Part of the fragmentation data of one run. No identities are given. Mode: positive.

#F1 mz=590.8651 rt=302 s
- 110.0705|0.154
- 124.0810|0.224
- 129.1013|0.244
- 133.0857|1.000
- 144.0788|0.298
- 153.1010|0.147
- 175.0981|0.174
- 177.1112|0.610
- 199.1053|0.366
- 294.1813|0.153

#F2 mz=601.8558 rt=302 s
- 102.0662|0.214
- 133.0861|1.000
- 144.0763|0.149
- 146.0937|0.090
- 166.0903|0.158
- 177.1107|0.361
- 178.1169|0.109
- 188.1031|0.094
- 210.1173|0.107
- 221.1373|0.141

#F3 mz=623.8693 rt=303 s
- 133.0858|0.043
- 455.9861|0.030
- 477.9889|0.050
- 540.0051|0.118
- 558.0159|0.036
- 622.0291|1.000

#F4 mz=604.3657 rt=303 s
- 102.0672|0.363
- 124.0805|0.177
- 131.0739|0.072
- 133.0859|1.000
- 134.0900|0.092
- 136.0599|0.083
- 146.0942|0.304
- 155.0976|0.146
- 177.1114|0.334
- 199.1270|0.072

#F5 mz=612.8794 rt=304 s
- 102.0682|0.134
- 124.0798|0.116
- 133.0858|1.000
- 144.0763|0.317
- 146.0935|0.167
- 155.0995|0.145
- 166.0882|0.148
- 177.1113|0.692
- 188.1039|0.156
- 221.1388|0.240

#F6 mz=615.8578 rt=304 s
- 102.0662|0.409
- 131.0698|0.190
- 133.0859|0.788
- 144.0756|0.385
- 146.0954|0.167
- 166.0883|0.272
- 177.1122|1.000
- 188.0979|0.179
- 199.1248|0.153
- 221.1379|0.238

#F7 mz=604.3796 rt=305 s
- 102.0692|0.773
- 124.0824|0.345
- 129.1058|0.260
- 133.0896|1.000
- 136.0650|0.344
- 141.1060|0.207
- 155.1017|0.215
- 177.1147|0.376
- 199.1131|0.268
- 200.1417|0.268

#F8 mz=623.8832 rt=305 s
- 477.9980|0.044
- 540.0176|0.122
- 558.0292|0.034
- 622.0439|1.000

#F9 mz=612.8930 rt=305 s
- 110.0731|0.264
- 120.0825|0.195
- 129.1040|0.272
- 133.0885|1.000
- 144.0812|0.286
- 146.1004|0.421
- 155.1046|0.259
- 177.1159|0.394
- 211.1511|0.200
- 221.1375|0.232

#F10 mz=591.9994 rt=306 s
- 120.0843|0.338
- 129.1039|1.000
- 183.1513|0.292
- 199.1105|0.650
- 224.1073|0.264
- 227.1125|0.259
- 242.1204|0.396
- 294.1874|0.349
- 327.2084|0.380
- 355.2067|0.444

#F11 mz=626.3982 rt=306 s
- 102.0707|0.321
- 111.0736|0.114
- 124.0838|0.239
- 133.0896|1.000
- 146.0986|0.122
- 155.1028|0.231
- 177.1167|0.385
- 541.0203|0.108
- 623.0505|0.963
- 624.0544|0.415

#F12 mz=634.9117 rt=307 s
- 102.0717|0.178
- 124.0852|0.146
- 131.0747|0.111
- 133.0896|1.000
- 144.0815|0.402
- 166.0949|0.112
- 177.1165|0.560
- 178.1236|0.121
- 188.1080|0.183
- 221.1447|0.240

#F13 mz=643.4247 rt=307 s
- 102.0714|0.167
- 124.0862|0.156
- 133.0893|1.000
- 144.0806|0.457
- 155.1041|0.307
- 166.0950|0.394
- 177.1177|0.914
- 188.1083|0.373
- 221.1452|0.203
- 232.1337|0.141

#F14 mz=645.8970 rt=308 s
- 102.0705|0.210
- 124.0836|0.357
- 131.0766|0.191
- 133.0887|0.964
- 144.0788|0.446
- 166.0933|0.279
- 177.1154|1.000
- 188.1090|0.192
- 221.1436|0.270
- 644.0230|0.212

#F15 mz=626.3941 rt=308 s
- 102.0690|0.071
- 120.0827|0.092
- 124.0843|0.076
- 129.1060|0.164
- 133.0899|0.100
- 199.1128|0.137
- 355.2057|0.080
- 541.0193|0.115
- 623.0453|1.000
- 624.0441|0.373

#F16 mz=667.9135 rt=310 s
- 124.0826|0.096
- 133.0892|1.000
- 144.0803|0.344
- 166.0939|0.397
- 177.1165|0.574
- 178.1197|0.083
- 188.1070|0.145
- 210.1222|0.127
- 221.1434|0.198
- 622.0432|0.304

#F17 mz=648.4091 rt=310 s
- 102.0700|0.407
- 110.0743|0.129
- 124.0832|0.114
- 133.0895|1.000
- 146.0983|0.226
- 155.1019|0.205
- 166.0912|0.117
- 168.1109|0.119
- 175.1006|0.141
- 177.1177|0.567

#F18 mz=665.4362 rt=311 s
- 110.0733|0.201
- 133.0893|0.972
- 144.0810|0.539
- 155.1020|0.182
- 166.0934|0.311
- 177.1158|0.832
- 188.1061|0.153
- 221.1442|0.238
- 232.1355|0.151
- 622.0444|1.000

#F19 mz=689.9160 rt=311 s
- 124.0818|0.192
- 133.0869|1.000
- 144.0782|0.540
- 146.0950|0.097
- 166.0912|0.486
- 177.1139|0.836
- 188.1039|0.314
- 210.1201|0.144
- 221.1394|0.326
- 232.1328|0.110

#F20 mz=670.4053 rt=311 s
- 102.0678|0.304
- 124.0805|0.257
- 131.0726|0.095
- 133.0866|1.000
- 144.0786|0.111
- 146.0955|0.152
- 155.1003|0.126
- 177.1141|0.562
- 221.1403|0.072
- 622.0316|0.170

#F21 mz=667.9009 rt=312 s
- 102.0688|0.401
- 124.0818|0.363
- 133.0871|1.000
- 144.0774|0.132
- 146.0943|0.225
- 155.0994|0.424
- 166.0890|0.151
- 177.1123|0.661
- 221.1378|0.221
- 622.0348|0.622

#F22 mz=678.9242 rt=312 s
- 102.0686|0.118
- 124.0816|0.133
- 133.0868|1.000
- 144.0782|0.330
- 155.1005|0.171
- 166.0910|0.166
- 175.0967|0.157
- 177.1129|0.716
- 199.1266|0.177
- 221.1402|0.190

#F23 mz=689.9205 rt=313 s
- 129.1042|0.147
- 133.0876|0.964
- 144.0798|0.621
- 155.1008|0.148
- 166.0915|0.460
- 177.1144|1.000
- 178.1178|0.206
- 188.1061|0.311
- 210.1178|0.147
- 221.1430|0.235

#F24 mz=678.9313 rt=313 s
- 102.0689|0.234
- 124.0830|0.246
- 129.1043|0.384
- 133.0876|1.000
- 144.0793|0.426
- 155.1014|0.414
- 177.1149|0.609
- 178.1171|0.242
- 188.1047|0.238
- 221.1426|0.419

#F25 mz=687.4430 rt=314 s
- 120.0831|0.265
- 129.1036|0.246
- 133.0876|1.000
- 136.0757|0.242
- 144.0779|0.321
- 166.0916|0.382
- 177.1143|0.773
- 210.1183|0.150
- 217.1400|0.318
- 221.1413|0.265

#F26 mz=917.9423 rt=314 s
- 129.1090|0.483
- 136.0827|0.240
- 166.0945|0.109
- 172.1237|0.352
- 212.1132|0.147
- 217.1476|1.000
- 218.1501|0.113
- 227.1143|0.116
- 230.1246|0.113
- 245.1437|0.180

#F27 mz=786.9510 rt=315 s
- 120.0868|0.273
- 129.1089|0.792
- 136.0825|0.549
- 166.0943|0.342
- 172.1233|0.543
- 212.1130|0.252
- 215.1492|0.170
- 217.1476|1.000
- 223.1183|0.204
- 230.1244|0.184

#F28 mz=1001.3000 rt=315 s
- 129.1088|0.332
- 136.0819|0.152
- 172.1235|0.283
- 212.1130|0.111
- 217.1478|1.000
- 218.1499|0.124
- 245.1436|0.221
- 297.2064|0.105
- 979.2864|0.106
- 979.4705|0.131

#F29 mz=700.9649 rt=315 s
- 102.0725|0.108
- 117.0957|0.088
- 124.0867|0.239
- 133.0928|1.000
- 144.0836|0.158
- 155.1068|0.225
- 166.1001|0.125
- 177.1203|0.723
- 199.1355|0.123
- 221.1491|0.148

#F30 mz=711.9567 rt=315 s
- 104.0577|0.287
- 120.0863|0.276
- 129.1084|1.000
- 133.0923|0.312
- 136.0823|0.627
- 177.1204|0.236
- 187.1524|0.500
- 260.1185|0.672
- 304.1265|0.192
- 373.2065|0.291

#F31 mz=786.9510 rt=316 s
- 120.0869|0.325
- 129.1090|0.929
- 136.0826|0.750
- 166.0941|0.313
- 172.1236|0.519
- 212.1131|0.291
- 217.1476|1.000
- 223.1186|0.218
- 226.1298|0.211
- 230.1247|0.193

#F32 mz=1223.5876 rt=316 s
- 129.1085|0.291
- 172.1242|0.246
- 217.1472|1.000
- 218.1503|0.204
- 245.1430|0.259
- 297.2056|0.133
- 325.2032|0.105
- 612.3290|0.098
- 740.4281|0.201
- 741.4312|0.108

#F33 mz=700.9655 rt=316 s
- 124.0868|0.214
- 129.1081|0.224
- 133.0910|1.000
- 136.0830|0.340
- 144.0835|0.291
- 155.1059|0.240
- 166.0934|0.212
- 177.1203|0.684
- 178.1205|0.191
- 221.1487|0.193

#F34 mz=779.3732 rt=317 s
- 120.0870|0.224
- 129.1084|1.000
- 136.0823|0.335
- 187.1537|0.506
- 201.1308|0.197
- 215.1484|0.288
- 260.1187|0.625
- 300.1344|0.215
- 373.2070|0.197
- 726.4667|0.214

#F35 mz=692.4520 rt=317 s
- 120.0872|0.402
- 129.1077|0.984
- 133.0927|0.414
- 136.0823|1.000
- 172.1236|0.473
- 177.1169|0.286
- 199.1133|0.312
- 212.1119|0.568
- 217.1471|0.296
- 226.1283|0.336

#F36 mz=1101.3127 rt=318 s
- 129.1069|0.306
- 136.0797|0.123
- 172.1204|0.258
- 212.1093|0.138
- 217.1440|1.000
- 218.1460|0.108
- 245.1393|0.242
- 297.2024|0.100
- 325.1965|0.108
- 740.4163|0.133

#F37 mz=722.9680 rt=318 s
- 102.0708|0.173
- 124.0843|0.308
- 133.0901|1.000
- 144.0812|0.287
- 146.0976|0.146
- 155.1029|0.148
- 159.1041|0.101
- 166.0946|0.199
- 177.1173|0.630
- 221.1425|0.336

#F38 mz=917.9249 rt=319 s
- 129.1064|0.562
- 136.0798|0.293
- 172.1203|0.437
- 212.1098|0.182
- 217.1436|1.000
- 218.1466|0.109
- 227.1093|0.127
- 230.1205|0.110
- 245.1388|0.237
- 297.2008|0.119

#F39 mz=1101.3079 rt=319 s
- 129.1061|0.364
- 136.0798|0.140
- 172.1205|0.286
- 212.1087|0.168
- 217.1434|1.000
- 218.1466|0.103
- 226.1244|0.111
- 245.1378|0.256
- 297.1998|0.127
- 325.1963|0.116

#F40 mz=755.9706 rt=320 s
- 133.0902|1.000
- 136.0779|0.145
- 144.0813|0.432
- 155.1021|0.103
- 166.0942|0.379
- 175.1001|0.116
- 177.1172|0.722
- 188.1091|0.195
- 199.1287|0.101
- 221.1449|0.225

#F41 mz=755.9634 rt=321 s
- 102.0688|0.215
- 110.0735|0.327
- 120.0829|0.276
- 129.1064|0.285
- 133.0880|1.000
- 136.0787|0.673
- 144.0795|0.501
- 166.0912|0.516
- 177.1158|0.785
- 221.1416|0.279

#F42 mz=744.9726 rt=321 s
- 104.0550|0.152
- 110.0739|0.263
- 120.0832|0.790
- 129.1049|0.394
- 136.0785|1.000
- 146.0658|0.113
- 166.0894|0.460
- 216.1023|0.119
- 292.0841|0.117
- 305.1039|0.112

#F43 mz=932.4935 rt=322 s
- 104.0549|0.427
- 120.0834|0.560
- 129.1050|0.633
- 136.0784|1.000
- 166.0896|0.386
- 292.0838|0.508
- 305.1045|0.590
- 408.1152|0.315
- 431.1496|0.394
- 465.1388|0.885

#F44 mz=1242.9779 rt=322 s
- 104.0538|0.195
- 129.1035|0.186
- 292.0805|0.278
- 305.1015|0.339
- 408.1120|0.250
- 431.1450|0.336
- 465.1336|1.000
- 466.1359|0.209
- 485.2397|0.261
- 536.1709|0.446

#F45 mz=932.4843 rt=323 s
- 104.0539|0.487
- 120.0820|0.587
- 129.1035|0.857
- 136.0768|1.000
- 166.0872|0.450
- 292.0804|0.522
- 305.1010|0.605
- 408.1110|0.347
- 431.1451|0.457
- 465.1331|0.942

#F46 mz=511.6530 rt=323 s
- 102.0685|0.416
- 124.0816|0.341
- 133.0865|1.000
- 144.0778|0.122
- 146.0945|0.209
- 155.0986|0.183
- 168.1072|0.110
- 177.1136|0.597
- 393.2105|0.123
- 437.2473|0.117

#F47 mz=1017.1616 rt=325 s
- 104.0536|0.311
- 129.1034|0.381
- 136.0769|0.415
- 292.0801|0.606
- 305.1006|0.424
- 408.1117|0.296
- 431.1447|0.414
- 465.1331|1.000
- 485.2381|0.269
- 536.1705|0.364

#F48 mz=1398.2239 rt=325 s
- 104.0531|0.192
- 292.0795|0.250
- 305.1004|0.239
- 357.1795|0.145
- 408.1099|0.264
- 431.1462|0.259
- 465.1324|1.000
- 466.1357|0.227
- 485.2387|0.164
- 536.1694|0.398

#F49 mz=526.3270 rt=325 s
- 102.0680|0.413
- 124.0820|0.282
- 133.0865|1.000
- 144.0780|0.282
- 146.0954|0.270
- 155.1020|0.236
- 168.1093|0.146
- 177.1129|0.628
- 221.1393|0.147
- 349.1850|0.132

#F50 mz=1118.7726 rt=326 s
- 104.0530|0.319
- 129.1031|0.366
- 136.0759|0.302
- 292.0790|0.412
- 305.1003|0.475
- 408.1100|0.377
- 431.1435|0.364
- 465.1306|1.000
- 485.2357|0.330
- 536.1683|0.433

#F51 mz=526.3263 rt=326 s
- 102.0677|0.437
- 124.0816|0.230
- 133.0866|1.000
- 144.0762|0.312
- 146.0953|0.396
- 155.1016|0.201
- 177.1130|0.578
- 178.1173|0.157
- 393.2106|0.164
- 479.2436|0.146

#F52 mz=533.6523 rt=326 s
- 102.0676|0.483
- 117.0921|0.081
- 124.0806|0.388
- 133.0865|1.000
- 144.0760|0.085
- 146.0953|0.136
- 155.1003|0.131
- 174.0733|0.078
- 177.1123|0.573
- 178.1155|0.107

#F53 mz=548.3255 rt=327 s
- 102.0674|0.290
- 124.0811|0.211
- 133.0854|1.000
- 144.0761|0.363
- 146.0934|0.101
- 166.0890|0.288
- 174.0729|0.081
- 177.1117|0.413
- 188.1027|0.082
- 221.1376|0.137

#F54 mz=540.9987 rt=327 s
- 102.0674|0.562
- 124.0799|0.357
- 133.0857|1.000
- 144.0763|0.289
- 146.0925|0.250
- 155.0994|0.128
- 166.0896|0.183
- 177.1112|0.831
- 221.1366|0.238
- 393.2056|0.154

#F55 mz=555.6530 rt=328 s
- 102.0674|0.294
- 124.0806|0.315
- 133.0858|1.000
- 144.0768|0.512
- 146.0936|0.258
- 155.0987|0.142
- 166.0885|0.281
- 177.1122|0.901
- 188.1027|0.168
- 221.1378|0.224

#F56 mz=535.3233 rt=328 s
- 102.0669|0.359
- 117.0909|0.092
- 124.0788|0.253
- 131.0682|0.064
- 133.0859|1.000
- 146.0939|0.076
- 155.0975|0.182
- 168.1051|0.073
- 175.0934|0.056
- 177.1112|0.532

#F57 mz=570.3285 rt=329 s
- 102.0686|0.167
- 124.0806|0.145
- 133.0856|1.000
- 144.0759|0.894
- 155.0984|0.170
- 166.0885|0.511
- 177.1116|0.873
- 188.1022|0.468
- 221.1387|0.259
- 232.1283|0.175

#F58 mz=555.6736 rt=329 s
- 102.0672|0.339
- 124.0809|0.264
- 133.0858|1.000
- 144.0759|0.264
- 146.0939|0.229
- 155.0989|0.150
- 166.0902|0.122
- 177.1124|0.599
- 178.1156|0.128
- 221.1364|0.186

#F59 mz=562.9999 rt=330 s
- 102.0680|0.372
- 124.0809|0.246
- 133.0861|1.000
- 144.0763|0.236
- 146.0923|0.221
- 155.0978|0.138
- 166.0897|0.256
- 174.0717|0.112
- 177.1115|0.620
- 221.1380|0.152

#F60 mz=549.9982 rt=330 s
- 102.0670|0.735
- 111.0726|0.085
- 124.0800|0.412
- 131.0679|0.115
- 133.0856|1.000
- 146.0928|0.189
- 155.0986|0.105
- 175.0950|0.172
- 177.1111|0.399
- 178.1148|0.113

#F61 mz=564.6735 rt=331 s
- 102.0675|0.545
- 111.0743|0.087
- 124.0805|0.392
- 133.0858|1.000
- 134.0895|0.121
- 144.0748|0.110
- 146.0934|0.260
- 155.0975|0.214
- 177.1115|0.644
- 221.1401|0.132

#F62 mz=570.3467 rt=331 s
- 102.0679|0.252
- 124.0803|0.252
- 133.0862|1.000
- 144.0764|0.265
- 146.0935|0.205
- 155.0983|0.225
- 166.0904|0.260
- 177.1117|0.771
- 188.1008|0.175
- 221.1369|0.302

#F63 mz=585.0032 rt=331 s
- 102.0671|0.219
- 133.0856|1.000
- 144.0766|0.568
- 146.0936|0.187
- 166.0896|0.518
- 177.1117|0.711
- 188.1024|0.311
- 221.1381|0.294
- 232.1283|0.167
- 265.1638|0.162

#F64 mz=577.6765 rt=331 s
- 102.0676|0.315
- 124.0801|0.240
- 133.0856|1.000
- 144.0759|0.295
- 146.0932|0.133
- 166.0896|0.145
- 168.1064|0.125
- 177.1115|0.695
- 188.1037|0.135
- 221.1380|0.245

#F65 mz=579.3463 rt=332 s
- 102.0672|0.324
- 124.0801|0.401
- 131.0702|0.076
- 133.0857|1.000
- 134.0901|0.069
- 144.0762|0.100
- 146.0937|0.211
- 155.0976|0.193
- 177.1115|0.608
- 221.1405|0.109

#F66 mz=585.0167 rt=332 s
- 102.0671|0.451
- 124.0803|0.254
- 133.0859|1.000
- 144.0774|0.227
- 146.0939|0.169
- 155.0989|0.179
- 166.0888|0.271
- 177.1117|0.560
- 221.1373|0.156
- 569.3115|0.130

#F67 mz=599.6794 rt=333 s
- 124.0823|0.186
- 133.0856|1.000
- 144.0772|0.953
- 146.0927|0.126
- 166.0900|0.535
- 177.1113|0.959
- 188.1029|0.421
- 210.1166|0.291
- 221.1368|0.401
- 232.1274|0.288

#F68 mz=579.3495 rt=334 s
- 102.0671|0.398
- 111.0726|0.154
- 115.0750|0.111
- 124.0801|0.344
- 133.0854|1.000
- 134.0885|0.105
- 146.0933|0.255
- 155.0984|0.180
- 177.1108|0.469
- 221.1381|0.141

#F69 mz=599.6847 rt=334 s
- 102.0675|0.218
- 124.0805|0.180
- 133.0857|1.000
- 144.0764|0.410
- 146.0940|0.171
- 155.0985|0.230
- 166.0884|0.321
- 177.1112|0.830
- 221.1377|0.211
- 393.2111|0.130

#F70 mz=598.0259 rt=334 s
- 102.0676|0.267
- 124.0793|0.376
- 133.0855|1.000
- 144.0765|0.430
- 146.0928|0.257
- 155.0981|0.192
- 166.0898|0.164
- 177.1109|0.625
- 188.1021|0.173
- 221.1362|0.206

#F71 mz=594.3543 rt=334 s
- 102.0677|0.406
- 124.0805|0.286
- 133.0857|1.000
- 144.0762|0.086
- 146.0934|0.191
- 155.0988|0.151
- 166.0895|0.084
- 175.0956|0.086
- 177.1115|0.488
- 221.1362|0.109

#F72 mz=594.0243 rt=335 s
- 102.0668|0.330
- 111.0737|0.126
- 124.0804|0.254
- 133.0857|1.000
- 134.0887|0.096
- 146.0931|0.193
- 155.0977|0.248
- 175.0954|0.102
- 177.1119|0.342
- 221.1360|0.080

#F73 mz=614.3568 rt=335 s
- 102.0679|0.275
- 124.0806|0.189
- 133.0858|1.000
- 144.0768|0.549
- 155.0977|0.227
- 166.0877|0.295
- 177.1119|0.886
- 188.1010|0.207
- 210.1147|0.183
- 221.1388|0.241

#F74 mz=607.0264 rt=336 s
- 102.0666|0.318
- 124.0799|0.342
- 133.0858|1.000
- 144.0766|0.197
- 146.0924|0.179
- 155.0982|0.211
- 166.0883|0.107
- 177.1118|0.581
- 199.1228|0.095
- 221.1380|0.095

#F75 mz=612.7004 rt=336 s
- 102.0664|0.359
- 124.0798|0.216
- 133.0853|1.000
- 144.0771|0.256
- 146.0934|0.169
- 155.0971|0.199
- 166.0876|0.136
- 168.1100|0.118
- 175.0957|0.124
- 177.1126|0.490

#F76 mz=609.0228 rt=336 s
- 102.0678|0.382
- 124.0804|0.302
- 133.0857|1.000
- 134.0882|0.087
- 144.0755|0.082
- 146.0932|0.237
- 155.0984|0.258
- 166.0917|0.093
- 177.1116|0.511
- 221.1359|0.158

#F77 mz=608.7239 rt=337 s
- 102.0718|0.741
- 111.0759|0.121
- 124.0854|0.350
- 133.0908|1.000
- 134.0954|0.134
- 146.0997|0.354
- 155.1043|0.368
- 157.0909|0.119
- 177.1179|0.871
- 221.1471|0.089

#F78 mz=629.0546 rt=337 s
- 102.0725|0.255
- 124.0852|0.232
- 133.0904|1.000
- 134.0948|0.197
- 144.0816|0.727
- 166.0954|0.601
- 177.1178|0.712
- 188.1113|0.312
- 210.1241|0.193
- 221.1471|0.216

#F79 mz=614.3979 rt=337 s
- 102.0712|0.346
- 124.0854|0.250
- 133.0924|1.000
- 144.0817|0.356
- 146.0986|0.324
- 155.1051|0.175
- 177.1184|0.508
- 188.1091|0.146
- 221.1474|0.289
- 437.2445|0.158

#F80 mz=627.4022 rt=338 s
- 102.0711|0.404
- 124.0857|0.260
- 133.0911|0.967
- 144.0820|0.647
- 146.0986|0.276
- 155.1050|0.251
- 166.0965|0.438
- 177.1184|1.000
- 221.1459|0.269
- 624.0565|0.474

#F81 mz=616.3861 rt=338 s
- 102.0708|0.722
- 124.0854|0.636
- 129.1049|0.195
- 133.0909|1.000
- 144.0802|0.294
- 146.1049|0.286
- 155.1021|0.213
- 166.0943|0.192
- 177.1192|0.611
- 221.1421|0.259

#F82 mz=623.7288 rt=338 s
- 393.9829|0.041
- 476.0070|0.031
- 478.0031|0.050
- 540.0214|0.122
- 558.0323|0.041
- 622.0482|1.000

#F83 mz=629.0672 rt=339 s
- 102.0706|0.339
- 124.0842|0.158
- 133.0891|1.000
- 144.0788|0.226
- 146.0973|0.236
- 155.1007|0.236
- 177.1151|0.751
- 199.1296|0.162
- 221.1425|0.177
- 437.2470|0.156

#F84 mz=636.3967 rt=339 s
- 102.0705|0.374
- 117.0936|0.171
- 133.0895|1.000
- 144.0822|0.254
- 146.0976|0.149
- 155.1011|0.326
- 166.0933|0.381
- 175.1012|0.144
- 177.1171|0.686
- 221.1433|0.158

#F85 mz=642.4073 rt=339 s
- 102.0701|0.447
- 124.0833|0.214
- 133.0900|1.000
- 144.0798|0.218
- 146.0975|0.193
- 155.1043|0.245
- 166.0946|0.255
- 177.1183|0.547
- 188.1078|0.116
- 221.1439|0.195

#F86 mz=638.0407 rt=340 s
- 102.0661|0.257
- 120.0772|0.113
- 124.0784|0.197
- 133.0836|1.000
- 144.0746|0.163
- 146.0924|0.123
- 155.0952|0.112
- 177.1093|0.330
- 178.1117|0.107
- 221.1327|0.106

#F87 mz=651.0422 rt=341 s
- 102.0663|0.411
- 133.0837|1.000
- 134.0877|0.206
- 137.0623|0.187
- 144.0738|0.420
- 155.0954|0.278
- 166.0848|0.289
- 177.1096|0.877
- 188.0991|0.179
- 221.1313|0.310

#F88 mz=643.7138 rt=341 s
- 111.0709|0.333
- 124.0775|0.333
- 129.1013|0.298
- 133.0841|0.719
- 166.0869|0.354
- 175.0912|0.307
- 177.1099|1.000
- 221.1314|0.272
- 226.1190|0.280
- 602.0031|0.352

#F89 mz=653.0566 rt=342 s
- 102.0667|0.204
- 110.0718|0.179
- 124.0789|0.389
- 133.0849|1.000
- 136.0741|0.153
- 146.0920|0.256
- 155.0949|0.214
- 168.1081|0.116
- 177.1100|0.452
- 185.0879|0.113

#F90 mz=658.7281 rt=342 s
- 102.0660|0.292
- 110.0713|0.202
- 133.0859|0.800
- 144.0752|0.546
- 146.0924|0.252
- 166.0878|0.418
- 168.1057|0.278
- 175.0934|0.216
- 177.1097|1.000
- 349.1793|0.234

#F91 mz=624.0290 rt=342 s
- 393.9679|0.036
- 455.9835|0.033
- 475.9885|0.033
- 477.9865|0.051
- 540.0018|0.132
- 558.0129|0.040
- 622.0255|1.000

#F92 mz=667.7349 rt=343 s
- 102.0677|0.173
- 124.0822|0.142
- 133.0862|0.293
- 146.0920|0.088
- 155.0987|0.079
- 177.1112|0.160
- 199.1087|0.070
- 558.0145|0.071
- 622.0272|1.000
- 623.0305|0.223

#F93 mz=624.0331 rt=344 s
- 393.9695|0.042
- 455.9854|0.034
- 475.9925|0.038
- 477.9882|0.051
- 540.0050|0.145
- 558.0168|0.039
- 622.0290|1.000

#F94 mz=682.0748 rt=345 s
- 102.0662|0.328
- 120.0802|0.260
- 124.0797|0.279
- 129.1025|0.294
- 133.0848|1.000
- 134.0887|0.326
- 155.0979|0.607
- 177.1106|0.768
- 221.1388|0.271
- 622.0369|0.266

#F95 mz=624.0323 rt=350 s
- 393.9698|0.035
- 455.9864|0.030
- 475.9930|0.031
- 477.9879|0.060
- 540.0054|0.130
- 558.0161|0.043
- 622.0288|1.000

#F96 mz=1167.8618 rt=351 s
- 183.0764|0.596
- 201.0859|0.664
- 284.1230|0.354
- 330.1286|0.530
- 413.1642|0.789
- 431.1753|0.576
- 484.2042|1.000
- 485.2059|0.253
- 502.2148|0.368
- 589.2434|0.224

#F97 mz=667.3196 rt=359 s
- 120.0800|0.136
- 121.0828|0.062
- 166.0868|0.110
- 201.1214|0.058
- 209.1025|0.145
- 235.1060|0.059
- 253.1174|0.067
- 540.0093|0.082
- 622.0270|1.000
- 623.0354|0.198

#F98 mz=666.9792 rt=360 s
- 120.0806|0.150
- 121.0862|0.050
- 129.1013|0.056
- 166.0872|0.084
- 192.0741|0.045
- 209.1030|0.056
- 253.1162|0.060
- 540.0047|0.068
- 622.0275|1.000
- 623.0289|0.204

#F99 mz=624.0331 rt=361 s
- 393.9699|0.034
- 475.9920|0.034
- 477.9885|0.046
- 540.0049|0.123
- 558.0164|0.037
- 622.0293|1.000

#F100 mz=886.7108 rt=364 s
- 101.0714|0.503
- 120.0831|1.000
- 129.1009|0.827
- 130.1107|0.451
- 159.0910|0.465
- 185.0890|0.511
- 226.1549|0.687
- 227.1729|0.713
- 425.3135|0.473
- 637.8318|0.481

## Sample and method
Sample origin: Homo sapiens
MS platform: maXis
Study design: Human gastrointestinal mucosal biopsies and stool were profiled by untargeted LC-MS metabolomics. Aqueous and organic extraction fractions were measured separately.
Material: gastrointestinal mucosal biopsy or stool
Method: aqueous extract, maXis
Data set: Human dataset
